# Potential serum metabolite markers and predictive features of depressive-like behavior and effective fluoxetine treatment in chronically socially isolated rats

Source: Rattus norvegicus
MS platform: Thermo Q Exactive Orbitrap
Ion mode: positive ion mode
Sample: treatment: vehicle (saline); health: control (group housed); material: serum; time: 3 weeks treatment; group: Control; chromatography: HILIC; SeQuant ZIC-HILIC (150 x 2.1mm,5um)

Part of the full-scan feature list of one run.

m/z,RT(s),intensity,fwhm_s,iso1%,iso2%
83.0569,6,2.8e5,66,-,-
105.0421,10,3.0e5,28,-,-
64.0158,10,2.4e5,11,-,-
83.0503,10,4.5e4,18,-,-
83.0417,10,2.6e4,25,-,-
64.0159,17,2.0e5,14,-,-
82.0480,28,2.3e5,18,-,-
83.0518,28,7.9e4,18,-,-
83.0694,28,4.9e4,14,-,-
81.0469,28,3.6e4,39,-,-
81.0477,28,3.4e4,18,-,-
118.0860,31,6.6e5,14,-,-
146.9800,31,4.9e5,25,-,-
130.0860,31,3.7e5,28,-,-
108.0680,31,3.2e5,32,-,-
64.0159,31,2.2e5,29,-,-
83.0539,39,3.8e4,21,-,-
83.0403,39,3.0e4,46,-,-
104.1067,46,1.1e6,28,-,-
81.0472,46,4.3e4,18,-,-
896.7676,49,4.5e5,24,56,-
671.5739,53,1.5e6,10,49,-
706.6108,53,1.0e6,10,53,-
687.5686,53,7.6e5,10,-,-
365.3193,53,6.8e5,10,-,-
427.3559,53,2.5e5,17,-,-
295.2257,56,1.4e6,13,-,-
319.2257,56,1.2e6,13,-,-
315.1945,56,9.8e5,10,-,-
117.0696,56,8.9e5,10,-,-
119.0853,56,8.7e5,13,-,-
335.2206,56,8.3e5,10,-,-
504.3206,56,7.5e5,17,-,-
333.2049,56,7.2e5,10,-,-
872.7666,56,6.9e5,17,63,-
299.1996,56,6.7e5,10,-,-
165.0907,56,6.7e5,13,-,-
279.2310,56,6.2e5,10,-,-
175.1477,56,5.7e5,13,-,-
129.0695,56,5.6e5,10,-,-
115.0540,56,5.2e5,24,-,-
277.2154,56,5.1e5,13,-,-
149.0957,56,5.0e5,10,-,-
207.0565,56,5.0e5,13,-,-
135.1165,56,4.7e5,10,-,-
152.0703,56,4.6e5,20,-,-
133.1009,56,4.5e5,17,-,-
351.2154,56,4.4e5,10,-,-
121.1009,56,4.3e5,20,-,-
145.1008,56,4.2e5,10,-,-
128.0617,56,4.2e5,20,-,-
898.7818,56,2.9e5,24,-,-
205.1218,56,2.9e5,20,-,-
219.1738,56,2.7e5,13,-,-
151.1113,56,2.7e5,10,-,-
293.2101,56,2.6e5,13,-,-
135.0800,56,2.5e5,20,-,-
132.0805,56,2.5e5,17,-,-
193.1582,56,2.4e5,20,-,-
133.0643,56,2.0e5,20,-,-
137.0958,56,1.7e5,17,-,-
391.3406,56,1.4e5,17,-,-
167.1063,56,1.3e5,20,-,-
171.1375,56,1.2e5,17,-,-
209.1168,56,1.2e5,20,-,-
183.1011,59,1.1e6,20,-,-
251.1844,59,7.3e5,17,-,-
83.0627,59,5.2e5,66,-,-
313.2361,59,4.9e5,24,-,-
171.1487,59,4.1e5,17,-,-
235.1684,59,3.5e5,13,-,-
238.1078,59,3.1e5,17,-,-
168.1015,59,3.0e5,13,-,-
123.0801,59,2.9e5,13,-,-
194.1171,59,2.3e5,20,-,-
848.7656,59,2.0e5,17,-,-
139.0750,59,1.2e5,20,-,-
328.3198,59,6.7e4,20,-,-
60.0445,62,1.7e6,13,-,-
251.0840,62,1.6e6,10,-,-
84.0572,62,1.2e6,20,-,-
114.0911,62,1.1e6,20,-,-
132.1016,62,8.9e5,24,-,-
118.0859,62,8.7e5,20,-,-
874.7816,62,6.1e5,20,60,-
226.1430,62,4.9e5,10,-,-
627.5328,62,4.7e5,17,-,-
102.0659,62,3.8e5,20,-,-
139.1114,62,3.3e5,27,-,-
212.1275,62,3.3e5,10,-,-
64.0158,62,2.8e5,20,-,-
306.2052,62,2.7e5,14,-,-
170.1171,62,2.5e5,14,-,-
67.0416,62,2.4e5,27,-,-
219.1122,62,2.4e5,10,-,-
101.0707,62,2.2e5,20,-,-
599.5018,62,1.7e5,20,-,-
224.1274,62,1.7e5,20,-,-
180.1014,62,1.7e5,10,-,-
128.1066,62,1.6e5,20,-,-
